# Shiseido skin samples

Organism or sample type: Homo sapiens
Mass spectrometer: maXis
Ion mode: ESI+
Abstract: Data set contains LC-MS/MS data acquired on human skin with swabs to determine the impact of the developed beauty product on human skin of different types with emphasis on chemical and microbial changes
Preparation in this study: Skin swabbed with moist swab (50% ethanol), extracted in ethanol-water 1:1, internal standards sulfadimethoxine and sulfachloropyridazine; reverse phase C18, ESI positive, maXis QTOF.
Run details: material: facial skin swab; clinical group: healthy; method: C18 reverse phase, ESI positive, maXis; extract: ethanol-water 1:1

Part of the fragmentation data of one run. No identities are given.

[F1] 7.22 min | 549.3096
91.029 | 83
207.024 | 55
207.124 | 86
226.113 | 65
234.102 | 76
263.078 | 64
283.263 | 1000
284.265 | 97
297.968 | 59
299.049 | 50
354.277 | 65
355.122 | 97
357.131 | 138
394.208 | 54
401.325 | 82
460.793 | 58
481.265 | 54
501.323 | 138
537.002 | 94
547.128 | 57
547.308 | 54
547.416 | 61

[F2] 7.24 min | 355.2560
81.067 | 42
107.082 | 82
109.099 | 70
137.131 | 75
163.144 | 67
247.239 | 107
248.911 | 20
256.972 | 38
265.247 | 58
290.895 | 38
313.113 | 14
315.188 | 53
324.753 | 48
331.211 | 46
332.312 | 66
339.287 | 27
353.272 | 87
355.260 | 1000

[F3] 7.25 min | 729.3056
89.059 | 15
89.075 | 9
147.099 | 21
227.195 | 9
283.262 | 9
299.058 | 50
300.059 | 39
301.059 | 23
302.076 | 11
478.276 | 10
605.510 | 12
633.453 | 13
674.772 | 9
725.364 | 32
725.539 | 11
726.365 | 57
726.540 | 11
726.879 | 11
727.364 | 24
727.506 | 10
727.545 | 10
729.315 | 1000

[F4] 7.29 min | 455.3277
89.059 | 60
101.085 | 76
107.065 | 89
114.092 | 42
124.088 | 87
133.082 | 53
165.066 | 106
230.783 | 26
268.953 | 32
275.128 | 22
275.830 | 12
316.785 | 62
317.203 | 120
335.250 | 59
395.215 | 59
401.262 | 49
405.259 | 83
451.853 | 22
453.203 | 49
453.286 | 81
455.328 | 1000

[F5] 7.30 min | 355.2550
91.054 | 62
113.081 | 57
121.105 | 63
125.094 | 48
139.111 | 57
181.090 | 80
186.152 | 45
197.185 | 45
247.240 | 106
255.139 | 50
265.246 | 95
265.269 | 48
308.913 | 53
319.215 | 49
331.305 | 83
337.221 | 58
338.223 | 62
339.290 | 82
344.891 | 71
353.094 | 56
353.256 | 39
355.259 | 1000

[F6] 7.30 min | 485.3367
103.073 | 35
117.068 | 23
172.958 | 31
299.110 | 34
312.288 | 35
314.853 | 39
339.305 | 47
355.231 | 37
357.382 | 30
360.875 | 43
361.275 | 29
383.320 | 26
423.363 | 33
438.279 | 31
443.126 | 25
447.823 | 31
462.185 | 28
471.132 | 31
483.268 | 36
483.345 | 31
483.373 | 34
485.344 | 1000

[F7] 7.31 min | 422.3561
95.084 | 63
112.110 | 51
161.096 | 43
183.138 | 45
192.073 | 39
211.961 | 62
233.081 | 41
282.275 | 43
312.783 | 33
321.303 | 37
322.837 | 33
338.214 | 33
353.110 | 41
369.062 | 52
376.356 | 124
376.389 | 48
376.906 | 32
377.366 | 28
382.193 | 54
420.233 | 33
420.281 | 54
422.360 | 1000

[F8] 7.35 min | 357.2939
90.055 | 125
98.056 | 103
109.103 | 102
153.124 | 122
163.134 | 110
169.158 | 107
185.152 | 87
195.168 | 202
247.245 | 235
248.241 | 110
248.260 | 92
265.253 | 1000
266.255 | 323
283.258 | 127
284.297 | 89
294.863 | 130
339.287 | 409
340.282 | 123
340.311 | 89
340.836 | 122
355.219 | 178
357.291 | 105

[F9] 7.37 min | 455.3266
80.947 | 312
165.052 | 422
183.170 | 275
189.040 | 486
222.191 | 280
235.173 | 326
283.269 | 541
320.865 | 381
371.284 | 225
377.874 | 316
384.846 | 339
395.312 | 431
397.761 | 339
400.861 | 271
414.365 | 266
436.362 | 358
438.863 | 381
444.811 | 431
450.918 | 188
451.000 | 183
453.223 | 408
453.315 | 1000

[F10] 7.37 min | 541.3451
117.958 | 83
177.018 | 75
233.083 | 529
234.083 | 91
256.236 | 53
289.140 | 597
290.133 | 71
331.153 | 750
332.154 | 184
349.161 | 1000
349.281 | 73
350.167 | 180
350.203 | 54
351.163 | 104
395.982 | 73
413.196 | 54
413.922 | 63
421.252 | 65
453.267 | 74
455.288 | 64
473.291 | 233
531.775 | 54

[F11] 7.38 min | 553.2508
133.089 | 509
206.129 | 533
253.107 | 454
264.084 | 389
274.167 | 347
278.106 | 315
309.277 | 463
349.839 | 338
358.125 | 440
378.859 | 417
409.746 | 403
427.339 | 343
451.306 | 449
491.288 | 343
528.985 | 602
536.999 | 347
537.992 | 690
538.432 | 477
546.880 | 375
550.326 | 1000
551.303 | 384
551.375 | 329

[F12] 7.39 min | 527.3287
233.079 | 101
275.126 | 364
276.132 | 54
289.151 | 53
317.137 | 403
318.146 | 47
335.149 | 1000
336.155 | 172
337.149 | 35
457.261 | 41
459.276 | 206
525.328 | 67

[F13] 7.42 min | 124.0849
123.092 | 259
124.038 | 126
124.086 | 1000
124.232 | 117
124.319 | 83

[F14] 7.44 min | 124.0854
123.101 | 130
124.039 | 79
124.087 | 1000

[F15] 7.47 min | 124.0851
106.063 | 208
107.062 | 168
122.021 | 65
124.086 | 1000

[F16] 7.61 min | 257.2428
83.094 | 163
97.098 | 66
111.083 | 209
125.091 | 40
125.129 | 146
141.982 | 141
163.131 | 161
177.154 | 115
233.893 | 138
234.913 | 100
240.101 | 93
257.245 | 1000

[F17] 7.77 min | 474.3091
85.102 | 61
89.064 | 28
105.069 | 19
133.089 | 27
139.074 | 19
153.101 | 21
166.088 | 26
171.015 | 29
177.108 | 41
188.094 | 23
217.185 | 19
298.814 | 25
312.221 | 19
315.268 | 20
340.843 | 23
351.198 | 63
439.337 | 23
463.318 | 26
463.818 | 21
464.320 | 28
471.315 | 21
474.316 | 1000

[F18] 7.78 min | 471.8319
89.058 | 390
117.087 | 163
133.082 | 344
139.104 | 261
145.048 | 195
219.021 | 165
221.139 | 179
283.183 | 188
284.814 | 147
313.275 | 213
326.222 | 151
337.851 | 106
353.207 | 115
375.203 | 142
389.807 | 211
405.270 | 110
407.734 | 110
449.296 | 161
463.324 | 202
464.358 | 202
469.270 | 110
469.347 | 1000

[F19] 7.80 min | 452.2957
90.974 | 360
133.086 | 488
137.068 | 350
166.094 | 625
191.145 | 537
206.044 | 379
211.125 | 488
262.866 | 399
278.899 | 507
329.687 | 399
329.819 | 591
344.827 | 286
381.292 | 360
405.809 | 207
438.241 | 133
449.294 | 320
450.293 | 335
452.296 | 1000

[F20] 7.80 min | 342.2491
91.064 | 114
95.082 | 119
105.068 | 122
108.077 | 102
135.118 | 105
145.100 | 112
156.102 | 98
161.131 | 136
162.142 | 94
166.129 | 98
176.106 | 127
182.134 | 147
233.197 | 97
259.188 | 130
260.203 | 98
278.206 | 201
290.222 | 112
304.276 | 145
308.214 | 229
309.220 | 112
314.845 | 84
342.254 | 1000

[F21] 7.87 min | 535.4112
101.060 | 42
145.084 | 55
146.090 | 32
163.105 | 30
207.121 | 38
255.232 | 30
302.281 | 35
309.286 | 35
311.293 | 1000
312.300 | 190
313.292 | 59
373.330 | 62
429.355 | 65
497.253 | 37

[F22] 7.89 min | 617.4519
147.100 | 9
222.063 | 9
251.118 | 10
255.048 | 8
307.110 | 9
321.171 | 9
326.969 | 12
351.179 | 9
392.690 | 13
436.891 | 10
474.287 | 9
476.907 | 9
497.370 | 9
558.415 | 9
584.883 | 11
611.314 | 10
612.421 | 10
614.423 | 10
614.497 | 11
615.306 | 11
615.451 | 10
617.459 | 1000

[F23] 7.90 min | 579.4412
126.088 | 75
234.130 | 49
246.074 | 56
249.897 | 51
311.293 | 1000
312.301 | 139
313.167 | 47
325.274 | 76
377.232 | 58
406.806 | 77
429.356 | 166
458.708 | 53
473.393 | 46
489.721 | 72
497.012 | 51
509.295 | 58
533.327 | 84
561.320 | 50
571.841 | 62
576.860 | 81
577.397 | 49
579.446 | 192

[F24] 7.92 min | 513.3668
107.965 | 375
304.130 | 1000
311.286 | 397
343.776 | 299
344.807 | 234
347.015 | 315
387.728 | 125
447.134 | 511
497.377 | 473
511.351 | 424

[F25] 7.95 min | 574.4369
137.136 | 47
154.119 | 86
166.117 | 43
172.139 | 74
184.131 | 153
186.145 | 121
192.176 | 33
196.130 | 43
202.145 | 32
210.148 | 134
222.148 | 67
240.158 | 120
241.160 | 55
258.169 | 1000
259.172 | 204
260.172 | 34
263.151 | 37
288.181 | 45
384.319 | 37
402.336 | 381
403.338 | 150
571.415 | 117

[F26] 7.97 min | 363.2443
138.993 | 472
155.014 | 986
206.079 | 250
251.136 | 1000
276.154 | 986
306.067 | 1000
318.825 | 764

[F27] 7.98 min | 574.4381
137.134 | 7
166.122 | 8
168.138 | 9
184.132 | 23
186.149 | 15
210.148 | 8
240.160 | 17
258.168 | 170
259.171 | 33
402.335 | 66
403.338 | 21
574.446 | 1000

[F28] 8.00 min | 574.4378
93.069 | 25
103.074 | 32
107.073 | 19
166.115 | 27
169.139 | 19
184.133 | 30
184.952 | 18
186.151 | 35
210.114 | 21
210.150 | 26
258.170 | 182
271.163 | 20
276.184 | 23
279.069 | 29
359.275 | 24
402.340 | 67
403.341 | 29
571.441 | 41
572.016 | 20
572.416 | 28
572.701 | 26
574.445 | 1000

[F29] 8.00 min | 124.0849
123.093 | 102
123.964 | 40
124.034 | 48
124.086 | 1000

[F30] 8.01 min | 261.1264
157.019 | 1000
175.053 | 870
177.010 | 530
223.913 | 700
237.890 | 790
259.118 | 340

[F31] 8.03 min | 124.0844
123.096 | 108
124.036 | 65
124.085 | 1000

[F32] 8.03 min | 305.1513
90.976 | 99
133.085 | 101
195.866 | 49
244.888 | 132
245.887 | 93
305.155 | 1000

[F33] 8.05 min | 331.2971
116.078 | 339
141.098 | 315
147.082 | 488
162.942 | 201
257.985 | 256
284.810 | 239
289.010 | 395
310.823 | 73
313.292 | 312
314.014 | 66
314.297 | 301
314.805 | 308
317.895 | 343
324.915 | 166
328.407 | 135
329.168 | 273
331.297 | 1000

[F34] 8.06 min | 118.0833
118.033 | 138
118.086 | 1000

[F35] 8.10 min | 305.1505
107.967 | 1000
163.904 | 525
170.127 | 178
194.069 | 722
195.977 | 178
261.887 | 416
262.156 | 673
263.888 | 1000
266.942 | 277
280.896 | 485
303.178 | 465

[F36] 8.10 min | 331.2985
91.053 | 449
162.901 | 663
189.130 | 1000
257.247 | 794
259.859 | 467
284.815 | 532
285.319 | 187
313.289 | 794

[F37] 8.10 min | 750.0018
117.088 | 263
132.104 | 147
133.082 | 165
221.035 | 209
233.121 | 219
283.178 | 137
290.250 | 169
332.320 | 145
469.357 | 179
584.671 | 191
657.376 | 169
730.903 | 195
746.087 | 149
746.584 | 155
746.835 | 163
747.461 | 161
747.520 | 1000
747.573 | 293
748.027 | 253
748.094 | 191
748.335 | 289
748.466 | 201

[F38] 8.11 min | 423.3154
217.124 | 117
246.191 | 121
282.824 | 60
284.799 | 57
288.914 | 65
308.908 | 86
310.989 | 18
331.713 | 42
337.927 | 19
382.332 | 90
401.221 | 42
423.319 | 1000

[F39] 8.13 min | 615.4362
142.065 | 16
189.046 | 19
209.166 | 16
247.223 | 25
300.972 | 15
305.236 | 20
311.296 | 23
332.256 | 15
355.072 | 15
366.792 | 25
369.061 | 18
373.092 | 30
390.292 | 16
396.227 | 18
512.192 | 18
557.417 | 20
612.422 | 17
613.281 | 17
613.400 | 16
613.443 | 56
613.767 | 15
615.443 | 1000

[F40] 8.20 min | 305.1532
141.160 | 28
202.096 | 171
212.880 | 97
253.014 | 90
258.880 | 66
264.127 | 48
280.902 | 125
282.896 | 182
288.876 | 78
305.153 | 1000

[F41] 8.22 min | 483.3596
140.065 | 68
141.040 | 29
214.011 | 134
229.139 | 65
237.048 | 124
249.177 | 93
263.166 | 75
300.067 | 125
313.255 | 127
314.241 | 122
414.944 | 93
418.825 | 42
434.849 | 72
453.312 | 70
480.734 | 50
481.380 | 265
483.362 | 1000

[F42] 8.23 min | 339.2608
268.262 | 1000
270.979 | 390
284.824 | 486
291.980 | 581
308.879 | 419
337.114 | 343

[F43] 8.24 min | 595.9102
111.117 | 417
133.085 | 439
166.089 | 430
173.098 | 448
177.112 | 1000
185.038 | 456
195.111 | 378
223.145 | 435
235.146 | 500
305.144 | 426
343.005 | 370
362.029 | 404
370.127 | 422
378.216 | 430
380.797 | 417
457.317 | 404
521.726 | 456
546.773 | 378
547.337 | 383
559.095 | 422
587.425 | 435
593.455 | 574

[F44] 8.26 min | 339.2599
112.013 | 76
162.054 | 88
198.865 | 38
252.947 | 89
253.168 | 13
336.121 | 18
337.068 | 80
337.106 | 41
339.264 | 1000

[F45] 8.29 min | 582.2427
91.055 | 116
131.067 | 112
135.123 | 148
180.913 | 146
220.963 | 94
226.039 | 123
255.047 | 172
359.036 | 206
369.785 | 104
377.038 | 112
384.938 | 100
429.087 | 284
430.082 | 177
510.873 | 143
522.395 | 126
536.014 | 135
536.643 | 125
537.931 | 135
538.885 | 122
579.759 | 109
580.384 | 101
582.250 | 1000

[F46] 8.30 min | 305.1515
162.910 | 1000
184.107 | 583
199.165 | 802
216.126 | 906
227.880 | 635
234.825 | 625
234.884 | 219
262.902 | 437
263.920 | 854
303.135 | 604
303.189 | 521

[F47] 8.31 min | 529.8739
97.095 | 743
184.886 | 1000
191.037 | 728
199.166 | 493
221.135 | 360
258.166 | 647
283.153 | 478
335.163 | 375
342.682 | 904
362.813 | 412
367.308 | 507
395.241 | 390
424.913 | 412
460.681 | 419
486.207 | 397
487.443 | 867
493.395 | 537
494.432 | 551
499.345 | 559
512.082 | 419
513.364 | 691
527.387 | 463

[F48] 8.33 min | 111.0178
92.006 | 518
92.949 | 133
100.014 | 591
100.956 | 1000

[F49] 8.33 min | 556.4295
103.075 | 610
112.076 | 642
116.068 | 642
137.094 | 635
148.110 | 610
167.052 | 409
190.897 | 516
226.046 | 446
240.159 | 730
241.159 | 415
284.817 | 1000
308.216 | 459
317.203 | 371
327.295 | 579
362.770 | 491
389.133 | 371
402.340 | 950
438.025 | 509
469.824 | 522
476.867 | 428
511.693 | 434
546.699 | 484

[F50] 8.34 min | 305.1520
90.974 | 77
139.048 | 109
211.900 | 61
217.879 | 52
235.891 | 79
244.895 | 104
246.874 | 114
261.902 | 91
264.868 | 50
303.151 | 71
305.156 | 1000

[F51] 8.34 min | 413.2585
109.063 | 316
184.895 | 321
218.939 | 283
286.930 | 344
301.140 | 1000
302.051 | 99
309.815 | 340
323.870 | 146
356.821 | 231
397.022 | 302
403.747 | 274
410.239 | 212
411.308 | 175
411.347 | 349

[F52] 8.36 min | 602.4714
132.985 | 174
147.041 | 200
166.044 | 159
198.994 | 118
204.128 | 184
205.109 | 172
239.875 | 312
250.187 | 128
286.201 | 99
293.220 | 196
332.821 | 121
345.182 | 169
402.328 | 135
430.877 | 210
534.695 | 114
535.673 | 184
555.696 | 147
585.367 | 87
598.680 | 116
600.294 | 104
600.443 | 169
602.475 | 1000

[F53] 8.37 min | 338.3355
81.069 | 206
95.088 | 240
97.067 | 208
97.097 | 223
107.086 | 246
122.102 | 231
127.150 | 188
153.126 | 244
198.181 | 285
210.204 | 174
223.238 | 234
233.229 | 253
235.297 | 191
240.232 | 178
247.253 | 216
254.238 | 225
259.896 | 231
268.264 | 246
303.309 | 219
321.318 | 1000
321.362 | 193
322.310 | 251

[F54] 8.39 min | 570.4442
92.059 | 266
107.964 | 136
117.091 | 254
142.085 | 140
151.107 | 201
254.183 | 213
255.177 | 177
304.802 | 126
308.217 | 138
316.156 | 310
358.235 | 140
499.149 | 114
546.750 | 128
547.136 | 92
548.514 | 206
552.514 | 153
552.708 | 450
567.455 | 257
567.579 | 138
568.423 | 157
568.455 | 123
570.451 | 1000

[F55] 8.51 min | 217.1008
161.125 | 297
217.103 | 1000

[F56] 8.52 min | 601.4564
103.080 | 553
147.101 | 474
149.054 | 463
163.907 | 311
172.120 | 361
203.184 | 384
239.043 | 344
281.043 | 395
289.019 | 452
299.066 | 559
333.262 | 333
364.282 | 367
388.917 | 305
446.301 | 497
539.394 | 282
580.466 | 1000
580.533 | 423
581.481 | 288
584.447 | 559
584.621 | 316
597.776 | 379
599.489 | 423

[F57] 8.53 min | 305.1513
162.907 | 34
163.114 | 48
180.923 | 45
186.880 | 28
220.162 | 11
245.095 | 52
263.889 | 40
281.900 | 53
305.155 | 1000

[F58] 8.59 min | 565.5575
108.041 | 77
184.882 | 100
191.103 | 81
235.151 | 98
256.154 | 105
281.293 | 151
282.278 | 1000
283.275 | 91
299.299 | 176
309.327 | 66
310.311 | 811
311.316 | 217
327.329 | 228
362.784 | 61
380.189 | 77
482.837 | 100
508.737 | 136
510.786 | 68
516.356 | 109
517.621 | 69
547.550 | 65
563.888 | 121

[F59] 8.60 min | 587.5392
167.108 | 63
225.858 | 72
226.943 | 46
227.214 | 106
247.882 | 57
250.857 | 69
254.138 | 54
256.926 | 71
285.008 | 57
322.863 | 48
330.840 | 41
381.226 | 60
391.828 | 41
418.806 | 40
445.743 | 45
451.254 | 81
468.322 | 58
527.000 | 67
535.403 | 46
564.482 | 44
585.414 | 69
587.544 | 1000

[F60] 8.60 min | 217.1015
160.048 | 92
176.953 | 77
199.107 | 116
199.166 | 99
217.103 | 1000

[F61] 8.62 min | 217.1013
216.154 | 156
216.919 | 118
217.105 | 1000
217.135 | 116

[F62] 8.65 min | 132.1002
82.053 | 467
115.964 | 703
120.022 | 434
121.023 | 401
132.100 | 1000

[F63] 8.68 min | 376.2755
107.958 | 395
108.081 | 698
110.093 | 454
135.113 | 316
161.134 | 1000
162.138 | 592
171.124 | 711
175.147 | 540
197.136 | 645
212.911 | 599
241.193 | 454
253.191 | 481
273.229 | 342
279.216 | 461
290.210 | 1000
308.221 | 349
328.836 | 763
330.860 | 369
345.783 | 342
351.891 | 474
353.833 | 375
357.124 | 362
